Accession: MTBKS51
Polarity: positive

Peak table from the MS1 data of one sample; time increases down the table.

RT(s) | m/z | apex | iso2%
996 | 429.312 | 5.4e1 | -
996 | 358.261 | 3.8e1 | -
996 | 505.431 | 1.0e2 | -
996 | 511.480 | 9.2e1 | -
996 | 498.491 | 8.6e1 | -
996 | 462.388 | 7.6e1 | -
996 | 393.311 | 7.0e1 | -
996 | 541.428 | 6.6e1 | -
996 | 352.296 | 4.9e1 | -
997 | 614.167 | 1.2e2 | -
997 | 631.580 | 9.0e1 | -
997 | 527.420 | 8.9e1 | -
997 | 746.542 | 8.7e1 | -
997 | 516.425 | 8.4e1 | -
997 | 540.429 | 8.1e1 | -
997 | 625.624 | 6.9e1 | -
997 | 377.298 | 5.8e1 | -
997 | 513.502 | 5.8e1 | -
997 | 354.277 | 4.6e1 | -
997 | 741.642 | 3.9e1 | -
997 | 398.350 | 3.8e1 | -
998 | 530.428 | 1.4e2 | -
998 | 610.603 | 1.2e2 | -
998 | 450.394 | 1.1e2 | -
998 | 595.580 | 1.1e2 | -
998 | 502.413 | 8.8e1 | -
998 | 439.383 | 7.8e1 | -
998 | 611.616 | 5.6e1 | -
998 | 563.511 | 1.2e2 | -
998 | 491.412 | 1.1e2 | -
998 | 619.580 | 9.7e1 | -
998 | 678.654 | 8.2e1 | -
998 | 397.330 | 8.1e1 | -
998 | 666.558 | 6.2e1 | -
998 | 788.272 | 4.0e1 | -
998 | 676.519 | 3.4e1 | -
998 | 349.288 | 3.4e1 | -
999 | 601.500 | 1.2e2 | -
999 | 436.378 | 1.2e2 | -
999 | 466.416 | 1.2e2 | -
999 | 557.449 | 1.1e2 | -
999 | 516.436 | 9.5e1 | -
999 | 505.427 | 9.4e1 | -
999 | 501.395 | 9.3e1 | -
999 | 583.463 | 6.8e1 | -
999 | 457.342 | 6.1e1 | -
999 | 420.349 | 5.6e1 | -
999 | 434.360 | 4.8e1 | -
999 | 702.676 | 4.5e1 | -
999 | 636.619 | 1.4e2 | -
999 | 537.498 | 1.3e2 | -
999 | 487.370 | 1.2e2 | -
999 | 481.419 | 1.2e2 | -
999 | 464.403 | 1.2e2 | -
999 | 437.371 | 1.0e2 | -
999 | 425.369 | 7.4e1 | -
999 | 740.631 | 7.3e1 | -
999 | 667.569 | 5.8e1 | -
999 | 527.520 | 4.9e1 | -
999 | 409.351 | 4.7e1 | -
999 | 215.125 | 4.2e1 | -
999 | 635.403 | 3.9e1 | -
1000 | 567.548 | 1.2e2 | -
1000 | 585.476 | 9.5e1 | -
1000 | 453.399 | 8.4e1 | -
1000 | 688.642 | 8.2e1 | -
1000 | 499.382 | 7.5e1 | -
1000 | 533.350 | 7.4e1 | -
1000 | 102.089 | 6.8e1 | -
1000 | 554.441 | 6.1e1 | -
1000 | 716.689 | 4.2e1 | -
1000 | 750.529 | 4.2e1 | -
1000 | 628.550 | 1.3e2 | -
1000 | 804.533 | 1.3e2 | -
1000 | 543.431 | 1.1e2 | -
1000 | 261.145 | 9.8e1 | -
1000 | 468.369 | 8.8e1 | -
1000 | 446.328 | 7.0e1 | -
1000 | 471.357 | 6.1e1 | -
1000 | 672.498 | 4.7e1 | -
1000 | 472.368 | 3.8e1 | -
1001 | 674.633 | 1.1e2 | -
1001 | 571.460 | 1.1e2 | -
1001 | 603.543 | 1.0e2 | -
1001 | 658.605 | 9.2e1 | -
1001 | 661.618 | 7.4e1 | -
1001 | 448.368 | 6.6e1 | -
1001 | 408.349 | 6.5e1 | -
1001 | 113.132 | 3.7e1 | -
1001 | 357.256 | 1.2e2 | -
1001 | 662.633 | 1.2e2 | -
1001 | 394.318 | 1.1e2 | -
1001 | 517.420 | 1.1e2 | -
1001 | 672.618 | 8.5e1 | -
1001 | 649.621 | 7.6e1 | -
1001 | 433.339 | 5.5e1 | -
1001 | 355.288 | 5.0e1 | -
1002 | 617.559 | 9.7e1 | -
1002 | 645.592 | 8.5e1 | -
1002 | 783.555 | 6.6e1 | -
